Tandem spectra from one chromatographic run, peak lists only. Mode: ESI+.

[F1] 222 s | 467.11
++ (10 to 40%) | 140.1072, 141.1107, 157.1019, 173.0968, 343.1148, 357.0937, 359.1092, 421.1071, 426.1036, 431.1362, 439.1272, 447.3471, 449.0996
+++ (over 40%) | 467.1085

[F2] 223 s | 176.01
+ (up to 10%) | 78.9972, 148.0186
++ (10 to 40%) | 97.0077, 106.9920, 158.0031, 176.0136
+++ (over 40%) | 125.0026

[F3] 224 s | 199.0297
+ (up to 10%) | 78.9972
++ (10 to 40%) | 97.0077, 176.0135
+++ (over 40%) | 106.9920, 125.0026, 158.0030

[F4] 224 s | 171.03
+ (up to 10%) | 78.9973, 102.0131
+++ (over 40%) | 97.0078, 120.0237, 130.0081, 148.0186

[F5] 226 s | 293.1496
+ (up to 10%) | 102.0916, 124.0759, 159.1171, 176.1073, 229.1217, 230.1187, 247.1433
++ (10 to 40%) | 202.1231, 204.1386, 248.1284, 261.1240, 275.1386, 276.1229
+++ (over 40%) | 293.1493

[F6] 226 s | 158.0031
++ (10 to 40%) | 78.9972
+++ (over 40%) | 97.0076, 106.9919, 125.0024

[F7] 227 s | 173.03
++ (10 to 40%) | 99.0034, 132.0037
+++ (over 40%) | 122.0194, 150.0144

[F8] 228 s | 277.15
+ (up to 10%) | 202.1101, 212.9474, 217.1365, 230.9573, 259.1071, 259.1462
+++ (over 40%) | 245.1288

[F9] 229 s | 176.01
+ (up to 10%) | 78.9972, 148.0186
++ (10 to 40%) | 97.0077, 158.0030, 176.0135
+++ (over 40%) | 106.9920, 125.0026

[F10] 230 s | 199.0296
+ (up to 10%) | 78.9972
++ (10 to 40%) | 97.0077, 176.0135
+++ (over 40%) | 106.9920, 125.0026, 158.0031

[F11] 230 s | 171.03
+ (up to 10%) | 102.0131
++ (10 to 40%) | 78.9973
+++ (over 40%) | 97.0077, 120.0237, 130.0081, 148.0187

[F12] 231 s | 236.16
+ (up to 10%) | 114.0915, 166.9715, 192.0030, 212.9793
++ (10 to 40%) | 119.0857, 218.1543
+++ (over 40%) | 194.9663

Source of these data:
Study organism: Pseudonitzschia
MS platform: Q-Exactive
This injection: extract: unfiltered; setting: coastal seawater site; material: coastal seawater dissolved organic matter
Study: Pseudonitzschia Metabolomes
